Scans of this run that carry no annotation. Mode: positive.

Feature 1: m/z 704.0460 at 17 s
84.079 <21> | 143.054 <12> | 398.946 <13> | 416.749 <11> | 446.804 <12> | 477.980 <12> | 481.558 <16> | 504.000 <15> | 602.032 <13> | 625.687 <12> | 640.957 <24> | 643.251 <12> | 644.012 <999> | 645.016 <157> | 646.021 <28> | 666.988 <18> | 669.013 <18> | 678.678 <12>

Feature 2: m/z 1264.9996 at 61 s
602.500 <94> | 643.898 <106> | 643.955 <94> | 644.008 <999> | 644.921 <40> | 645.011 <229> | 667.154 <56> | 944.719 <56> | 998.791 <85> | 1034.430 <42> | 1062.043 <56> | 1078.559 <56> | 1102.469 <60> | 1213.066 <69>

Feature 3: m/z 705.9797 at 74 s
218.926 <31> | 220.904 <25> | 366.845 <15> | 373.897 <18> | 430.913 <22> | 524.866 <37> | 526.764 <17> | 527.873 <16> | 588.828 <37> | 643.599 <18> | 643.945 <60> | 644.013 <999> | 644.373 <27> | 645.015 <238> | 645.359 <20> | 648.417 <22> | 650.741 <17> | 705.980 <124>

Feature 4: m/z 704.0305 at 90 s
84.082 <22> | 246.918 <24> | 356.823 <18> | 396.850 <20> | 410.851 <19> | 422.880 <18> | 430.913 <19> | 455.981 <28> | 483.741 <18> | 492.729 <18> | 563.007 <18> | 603.047 <19> | 637.018 <18> | 644.010 <999> | 644.957 <18> | 645.019 <155> | 646.024 <21> | 680.732 <22>

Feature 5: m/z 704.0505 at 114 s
83.022 <65> | 216.923 <39> | 226.957 <24> | 324.900 <12> | 428.828 <15> | 475.783 <13> | 602.014 <28> | 630.756 <22> | 638.872 <43> | 643.952 <115> | 644.009 <999> | 644.139 <29> | 645.012 <316> | 645.985 <30> | 667.658 <16>

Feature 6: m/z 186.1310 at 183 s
91.039 <55> | 93.033 <123> | 101.034 <83> | 111.046 <65> | 115.054 <78> | 117.074 <73> | 117.935 <48> | 127.094 <233> | 144.003 <130> | 144.915 <50> | 144.990 <155> | 145.100 <88> | 146.111 <93> | 163.005 <70> | 163.114 <999> | 164.029 <93> | 181.125 <200> | 182.130 <53>

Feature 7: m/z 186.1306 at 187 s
107.045 <85> | 127.093 <249> | 128.097 <76> | 145.065 <81> | 145.106 <294> | 146.988 <69> | 162.997 <66> | 163.114 <999> | 163.936 <85> | 164.116 <69> | 181.125 <66> | 186.134 <145>

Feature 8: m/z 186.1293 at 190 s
75.026 <53> | 81.069 <114> | 107.052 <85> | 108.094 <61> | 121.990 <68> | 127.091 <255> | 129.093 <75> | 144.995 <51> | 145.104 <153> | 145.925 <90> | 146.106 <58> | 163.004 <151> | 163.114 <999> | 181.127 <520> | 184.057 <58>

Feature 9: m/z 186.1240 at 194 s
80.948 <63> | 83.086 <66> | 85.046 <57> | 89.042 <97> | 93.038 <159> | 98.987 <63> | 122.067 <76> | 126.064 <63> | 127.062 <55> | 127.094 <237> | 140.994 <55> | 143.089 <57> | 144.993 <163> | 145.070 <76> | 145.102 <207> | 163.114 <999> | 163.939 <97> | 181.128 <222>

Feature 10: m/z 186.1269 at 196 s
75.027 <205> | 89.043 <69> | 103.055 <61> | 107.051 <173> | 127.093 <495> | 135.081 <65> | 143.995 <56> | 145.104 <357> | 146.096 <63> | 163.008 <61> | 163.068 <48> | 163.114 <999> | 163.207 <79> | 170.978 <42> | 181.126 <109> | 182.130 <40> | 183.123 <59>

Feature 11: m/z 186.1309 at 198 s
107.053 <62> | 121.068 <60> | 127.076 <53> | 127.092 <89> | 136.953 <53> | 144.002 <67> | 144.991 <31> | 145.103 <259> | 146.105 <95> | 163.005 <36> | 163.114 <999> | 164.126 <51> | 181.126 <166> | 182.129 <91> | 183.111 <67> | 186.128 <84>

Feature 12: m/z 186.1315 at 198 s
75.027 <79> | 89.040 <49> | 95.014 <57> | 97.020 <48> | 98.988 <40> | 106.001 <34> | 107.052 <51> | 123.942 <64> | 127.093 <230> | 145.106 <383> | 161.975 <34> | 163.070 <45> | 163.116 <999> | 164.093 <46> | 164.120 <99> | 165.046 <72> | 181.118 <88> | 186.134 <244>

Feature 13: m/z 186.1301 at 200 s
127.093 <162> | 145.107 <144> | 163.117 <999> | 164.121 <45> | 165.108 <85> | 181.127 <240> | 182.122 <48> | 186.133 <207>

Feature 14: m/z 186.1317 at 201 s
75.029 <86> | 76.027 <51> | 79.021 <85> | 84.962 <54> | 89.040 <61> | 121.070 <52> | 127.094 <384> | 128.144 <78> | 144.991 <95> | 145.106 <203> | 146.108 <39> | 148.085 <56> | 163.002 <42> | 163.114 <999> | 164.114 <75> | 181.016 <37> | 181.124 <137>

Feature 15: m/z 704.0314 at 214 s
154.886 <35> | 254.980 <31> | 314.849 <30> | 470.801 <29> | 481.023 <34> | 526.754 <35> | 562.689 <30> | 587.817 <55> | 601.889 <32> | 619.817 <30> | 633.601 <31> | 644.011 <999> | 645.009 <164> | 646.012 <140> | 648.286 <41> | 655.993 <35> | 667.926 <36> | 679.882 <29>

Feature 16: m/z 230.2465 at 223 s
105.032 <60> | 230.244 <999>

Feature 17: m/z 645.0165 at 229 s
188.969 <446> | 248.915 <223> | 249.883 <250> | 339.217 <312> | 350.750 <294> | 352.941 <259> | 376.854 <428> | 454.985 <285> | 456.463 <268> | 456.711 <285> | 507.034 <232> | 533.004 <268> | 566.814 <232> | 583.912 <294> | 601.926 <285> | 623.045 <259> | 643.051 <722> | 645.014 <999>

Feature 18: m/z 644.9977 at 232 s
160.980 <149> | 364.888 <192> | 378.753 <143> | 404.759 <174> | 406.795 <118> | 420.805 <155> | 426.794 <143> | 433.974 <254> | 499.816 <149> | 510.698 <186> | 546.432 <999> | 548.784 <155> | 561.006 <174> | 571.235 <211> | 592.678 <130> | 619.008 <130> | 625.938 <112>

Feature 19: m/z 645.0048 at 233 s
95.085 <613> | 103.977 <659> | 117.958 <749> | 177.026 <999> | 355.012 <545> | 404.832 <681> | 408.815 <636> | 438.796 <454> | 461.824 <591> | 477.769 <477> | 497.281 <477> | 527.063 <704> | 558.772 <477> | 561.656 <522> | 563.028 <500> | 579.180 <477> | 603.083 <704> | 612.352 <954>

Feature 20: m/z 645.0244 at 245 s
216.919 <999> | 344.880 <562> | 412.837 <781> | 417.938 <656> | 441.939 <749> | 448.908 <593> | 453.710 <968> | 462.745 <687> | 489.925 <593> | 522.689 <687> | 547.991 <749> | 576.765 <749> | 601.790 <593> | 610.759 <531>

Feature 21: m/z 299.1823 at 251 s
90.978 <21> | 95.094 <27> | 238.930 <27> | 253.176 <114> | 263.150 <21> | 271.894 <19> | 299.183 <999>

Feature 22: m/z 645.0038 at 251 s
298.792 <425> | 330.903 <450> | 439.770 <799> | 444.804 <400> | 500.865 <624> | 503.184 <549> | 511.909 <849> | 535.001 <999> | 551.112 <400> | 553.714 <500> | 598.935 <674> | 600.915 <624> | 603.985 <824>

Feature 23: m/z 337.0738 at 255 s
153.049 <42> | 225.851 <97> | 248.097 <85> | 280.230 <51> | 296.911 <104> | 334.961 <53> | 335.207 <138> | 337.075 <999>

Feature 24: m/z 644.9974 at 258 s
82.946 <999> | 164.922 <810> | 280.852 <621> | 339.121 <783> | 358.907 <540> | 386.722 <675> | 405.184 <486> | 410.058 <621> | 445.963 <810> | 498.746 <675> | 520.885 <756> | 571.683 <432> | 583.822 <702> | 586.076 <702> | 600.854 <675> | 642.115 <918> | 642.269 <513>

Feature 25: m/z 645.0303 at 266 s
252.872 <390> | 282.917 <951> | 297.069 <682> | 346.895 <487> | 396.836 <829> | 493.787 <707> | 498.921 <463> | 514.789 <756> | 558.722 <999> | 565.941 <487> | 600.818 <609> | 602.006 <731>

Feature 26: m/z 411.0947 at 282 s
83.023 <39> | 163.085 <36> | 218.922 <30> | 242.870 <43> | 331.007 <54> | 341.889 <32> | 394.317 <46> | 409.292 <44> | 411.094 <999>

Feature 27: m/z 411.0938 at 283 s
102.115 <37> | 164.125 <54> | 188.085 <41> | 198.857 <43> | 221.152 <74> | 234.832 <47> | 262.890 <31> | 295.198 <44> | 312.910 <25> | 340.226 <66> | 367.884 <52> | 372.171 <49> | 395.319 <55> | 403.922 <25> | 409.091 <31> | 411.094 <999>

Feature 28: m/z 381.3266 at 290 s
253.287 <42> | 260.824 <60> | 262.259 <82> | 284.999 <97> | 313.196 <82> | 320.972 <95> | 337.210 <67> | 339.217 <47> | 345.237 <85> | 347.311 <92> | 358.243 <57> | 363.327 <152> | 381.331 <999>

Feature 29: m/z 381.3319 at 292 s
80.951 <729> | 144.006 <999> | 198.858 <648> | 202.870 <540> | 252.887 <432> | 268.064 <972> | 301.975 <729> | 311.148 <729> | 317.292 <864> | 363.332 <999> | 365.293 <999>

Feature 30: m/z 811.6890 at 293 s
158.972 <112> | 184.071 <999> | 185.076 <82> | 258.936 <51> | 315.027 <55> | 404.782 <71> | 441.181 <51> | 547.473 <75> | 606.791 <77> | 645.255 <73> | 648.087 <62> | 677.048 <60> | 677.604 <75> | 745.886 <57> | 747.953 <66> | 754.974 <66> | 772.208 <82> | 811.678 <245>

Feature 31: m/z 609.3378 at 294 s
148.938 <75> | 301.144 <61> | 306.766 <102> | 307.221 <56> | 312.857 <79> | 378.224 <68> | 452.853 <63> | 490.195 <47> | 512.958 <112> | 519.262 <47> | 527.245 <44> | 549.292 <68> | 588.461 <51> | 595.324 <54> | 609.341 <999>

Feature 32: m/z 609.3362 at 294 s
136.052 <125> | 157.166 <101> | 178.969 <110> | 198.859 <77> | 302.811 <68> | 322.846 <89> | 334.873 <86> | 335.184 <101> | 338.871 <92> | 404.858 <71> | 410.711 <101> | 411.890 <68> | 419.123 <83> | 493.906 <62> | 508.790 <110> | 571.183 <98> | 606.445 <98> | 609.337 <999>

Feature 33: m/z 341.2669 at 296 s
80.944 <53> | 149.088 <85> | 213.981 <82> | 281.124 <105> | 300.788 <53> | 339.343 <67> | 341.265 <999>

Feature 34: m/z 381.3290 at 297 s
83.018 <77> | 135.005 <98> | 148.975 <110> | 179.069 <77> | 206.890 <113> | 212.965 <95> | 223.915 <74> | 295.281 <104> | 305.127 <68> | 311.013 <59> | 318.948 <89> | 335.881 <56> | 347.296 <65> | 358.885 <80> | 363.172 <107> | 363.322 <190> | 381.330 <999>

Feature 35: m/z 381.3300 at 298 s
80.949 <152> | 192.923 <90> | 211.087 <56> | 264.808 <71> | 312.835 <40> | 347.284 <44> | 363.321 <67> | 381.330 <999>

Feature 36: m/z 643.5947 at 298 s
121.013 <213> | 241.044 <373> | 254.821 <280> | 266.859 <533> | 284.260 <333> | 310.235 <400> | 326.222 <586> | 337.228 <453> | 392.713 <280> | 459.142 <333> | 491.723 <253> | 517.028 <346> | 523.634 <346> | 605.166 <306> | 641.019 <479> | 643.592 <999>

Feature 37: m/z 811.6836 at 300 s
80.947 <57> | 125.000 <62> | 134.998 <72> | 182.894 <69> | 184.071 <999> | 286.873 <98> | 326.827 <69> | 367.221 <60> | 391.953 <62> | 465.241 <110> | 490.662 <67> | 604.543 <69> | 635.814 <69> | 658.703 <60> | 716.804 <81> | 807.629 <67> | 808.631 <86> | 809.629 <69>

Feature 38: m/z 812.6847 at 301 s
82.937 <38> | 182.896 <54> | 184.073 <999> | 279.953 <52> | 393.978 <44> | 414.711 <55> | 453.257 <57> | 546.729 <55> | 548.793 <88> | 606.537 <46> | 658.601 <41> | 666.969 <58> | 732.951 <46> | 770.016 <50> | 773.003 <54> | 781.299 <44> | 808.592 <41> | 810.581 <151>

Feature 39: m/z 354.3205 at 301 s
75.021 <107> | 77.003 <309> | 99.115 <107> | 113.962 <101> | 117.076 <107> | 131.086 <302> | 145.066 <123> | 196.226 <98> | 233.147 <98> | 271.248 <123> | 295.280 <180> | 313.291 <520> | 330.266 <135> | 331.303 <999> | 332.311 <265> | 349.320 <98> | 350.314 <208> | 354.315 <195>

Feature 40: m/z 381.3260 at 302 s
102.950 <85> | 172.882 <85> | 207.121 <79> | 255.912 <67> | 263.000 <70> | 276.183 <143> | 323.248 <79> | 363.328 <88> | 379.314 <53> | 381.327 <999>

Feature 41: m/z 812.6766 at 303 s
184.073 <999> | 240.922 <60> | 308.864 <53> | 342.920 <58> | 355.692 <55> | 380.752 <63> | 406.087 <65> | 412.958 <75> | 494.279 <89> | 496.994 <51> | 498.684 <87> | 533.306 <75> | 578.484 <79> | 627.536 <55> | 652.509 <55> | 693.050 <53> | 810.564 <67> | 810.867 <51>

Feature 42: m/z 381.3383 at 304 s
107.045 <717> | 129.055 <999> | 133.974 <543> | 155.064 <717> | 226.287 <391> | 234.935 <500> | 235.854 <739> | 268.775 <347> | 321.245 <456> | 340.327 <847> | 353.761 <412> | 379.185 <456> | 379.809 <478>

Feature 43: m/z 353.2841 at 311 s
77.003 <143> | 79.020 <91> | 85.092 <66> | 99.061 <137> | 117.072 <169> | 131.089 <175> | 132.095 <57> | 155.174 <67> | 213.110 <57> | 231.223 <55> | 257.237 <63> | 295.283 <102> | 313.294 <348> | 331.303 <999> | 332.306 <133> | 333.304 <102> | 338.343 <128> | 353.288 <146>

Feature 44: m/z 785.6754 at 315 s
179.088 <26> | 184.072 <999> | 186.077 <36> | 233.041 <33> | 239.084 <30> | 298.964 <36> | 327.861 <22> | 389.144 <22> | 421.224 <29> | 434.828 <26> | 479.709 <20> | 587.595 <22> | 590.962 <21> | 610.643 <24> | 680.003 <26> | 729.061 <21> | 782.625 <31> | 785.665 <153>

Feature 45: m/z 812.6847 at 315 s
140.057 <53> | 146.981 <52> | 184.033 <48> | 184.072 <999> | 185.082 <53> | 263.845 <53> | 307.259 <55> | 434.692 <58> | 469.276 <47> | 580.782 <48> | 603.525 <62> | 627.547 <57> | 646.025 <58> | 673.756 <42> | 721.312 <83> | 752.536 <42> | 810.591 <225> | 812.687 <225>

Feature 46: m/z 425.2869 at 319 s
89.058 <135> | 121.061 <87> | 137.054 <70> | 153.839 <62> | 162.969 <62> | 253.075 <65> | 289.715 <110> | 308.882 <113> | 343.000 <65> | 369.220 <53> | 381.318 <51> | 384.805 <65> | 389.008 <73> | 399.727 <70> | 407.336 <53> | 423.230 <53> | 423.282 <146> | 425.285 <999>

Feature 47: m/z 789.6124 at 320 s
139.112 <20> | 167.062 <25> | 184.072 <999> | 185.076 <82> | 186.080 <20> | 329.883 <13> | 430.784 <20> | 458.374 <16> | 713.597 <13> | 727.663 <16> | 730.072 <20> | 732.941 <16> | 735.531 <15> | 785.651 <24> | 786.599 <30> | 786.653 <72> | 787.657 <42> | 789.609 <114>

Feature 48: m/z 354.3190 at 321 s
76.025 <106> | 77.006 <136> | 78.009 <126> | 89.040 <101> | 99.117 <98> | 103.059 <120> | 111.119 <123> | 113.078 <298> | 131.086 <153> | 131.998 <93> | 135.087 <112> | 147.085 <248> | 295.282 <180> | 313.293 <551> | 314.305 <115> | 331.305 <999> | 332.311 <319> | 354.319 <590>

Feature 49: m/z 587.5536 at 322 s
200.868 <50> | 200.977 <34> | 213.026 <25> | 221.082 <44> | 253.202 <27> | 268.819 <48> | 302.802 <27> | 418.988 <40> | 487.745 <26> | 490.020 <52> | 504.004 <32> | 506.355 <48> | 529.185 <28> | 532.636 <40> | 558.007 <26> | 559.030 <25> | 585.634 <27> | 587.550 <999>

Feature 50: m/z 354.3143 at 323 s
75.025 <107> | 99.064 <122> | 100.066 <96> | 114.079 <89> | 117.072 <157> | 210.225 <91> | 230.140 <89> | 251.283 <142> | 295.277 <96> | 312.283 <91> | 313.256 <89> | 313.293 <385> | 314.304 <122> | 331.303 <999> | 332.309 <140> | 339.263 <94> | 346.237 <134> | 354.318 <314>

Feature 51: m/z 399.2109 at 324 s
80.939 <49> | 82.943 <53> | 184.886 <60> | 194.125 <80> | 210.016 <82> | 220.952 <199> | 242.857 <105> | 243.209 <45> | 254.835 <80> | 303.804 <80> | 371.343 <53> | 376.971 <68> | 378.274 <66> | 379.175 <99> | 379.315 <146> | 380.318 <80> | 392.219 <51> | 399.213 <999>

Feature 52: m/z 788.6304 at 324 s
136.047 <18> | 156.992 <13> | 184.072 <999> | 185.074 <23> | 186.081 <38> | 187.081 <17> | 223.095 <19> | 442.998 <14> | 449.779 <14> | 553.261 <15> | 634.351 <14> | 650.455 <14> | 668.806 <13> | 726.408 <13> | 785.652 <54> | 786.606 <55> | 786.657 <33> | 788.619 <288>

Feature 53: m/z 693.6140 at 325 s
210.088 <51> | 387.776 <68> | 396.882 <43> | 432.671 <70> | 447.816 <58> | 473.685 <49> | 481.284 <72> | 519.264 <89> | 525.896 <78> | 533.197 <47> | 540.950 <49> | 635.418 <60> | 650.151 <41> | 675.597 <113> | 677.603 <198> | 690.486 <54> | 691.381 <70> | 693.612 <999>

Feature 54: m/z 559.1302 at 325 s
225.059 <42> | 231.046 <56> | 287.005 <44> | 320.865 <60> | 344.797 <77> | 398.975 <54> | 410.689 <48> | 428.239 <51> | 433.214 <50> | 437.217 <42> | 446.696 <51> | 475.184 <51> | 514.709 <63> | 519.249 <56> | 550.352 <44> | 551.564 <50> | 556.493 <45> | 559.135 <999>

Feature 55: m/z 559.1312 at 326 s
80.949 <12> | 142.900 <12> | 199.033 <14> | 210.014 <13> | 223.066 <21> | 225.040 <24> | 284.037 <12> | 286.013 <12> | 299.098 <15> | 355.064 <25> | 373.092 <18> | 374.094 <23> | 395.082 <11> | 447.664 <12> | 499.235 <12> | 522.667 <14> | 556.280 <15> | 559.135 <999>

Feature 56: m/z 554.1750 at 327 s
151.074 <118> | 207.032 <250> | 223.064 <190> | 224.065 <121> | 225.062 <161> | 267.003 <157> | 268.984 <155> | 281.049 <194> | 297.081 <179> | 298.081 <146> | 299.058 <312> | 355.069 <650> | 356.073 <187> | 357.067 <172> | 371.100 <999> | 372.089 <159> | 551.634 <308> | 552.633 <267>

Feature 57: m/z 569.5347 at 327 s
80.950 <90> | 260.856 <119> | 267.258 <104> | 282.274 <113> | 283.284 <257> | 287.918 <102> | 310.313 <130> | 311.325 <96> | 327.339 <107> | 353.195 <85> | 375.204 <99> | 401.143 <102> | 405.302 <119> | 414.791 <155> | 555.456 <116> | 566.570 <356> | 566.621 <127> | 569.531 <999>

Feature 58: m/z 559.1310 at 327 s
198.850 <29> | 224.064 <31> | 225.060 <54> | 226.039 <33> | 230.887 <31> | 256.822 <34> | 299.069 <35> | 301.227 <47> | 357.827 <37> | 373.115 <29> | 374.118 <40> | 384.100 <33> | 400.823 <43> | 443.379 <38> | 444.362 <32> | 557.435 <59> | 557.494 <49> | 559.132 <999>

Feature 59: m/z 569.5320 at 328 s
179.053 <83> | 254.818 <93> | 273.092 <112> | 282.304 <90> | 283.284 <240> | 284.296 <90> | 310.313 <109> | 311.326 <192> | 311.881 <86> | 322.743 <122> | 332.771 <115> | 354.140 <109> | 459.368 <128> | 551.533 <131> | 566.586 <160> | 567.575 <218> | 567.621 <176> | 569.536 <999>

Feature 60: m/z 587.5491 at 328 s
80.947 <16> | 174.024 <34> | 184.073 <27> | 233.036 <28> | 256.026 <21> | 258.002 <24> | 261.819 <19> | 279.867 <18> | 369.718 <34> | 416.783 <29> | 436.798 <16> | 519.263 <61> | 525.446 <26> | 546.998 <30> | 552.163 <44> | 582.209 <20> | 585.429 <19> | 587.552 <999>

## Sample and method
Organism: Homo sapiens
Instrument: maXis
Preparation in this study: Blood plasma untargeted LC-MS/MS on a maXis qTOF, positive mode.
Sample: treatment: probe drugs (omeprazole, dextromethorphan, caffeine, midazolam); clinical group: before antibiotics; material: blood plasma; time: 120 min after dosing; method: LC-MS/MS positive mode maXis
Project: INN - Drug Metabolism Blood
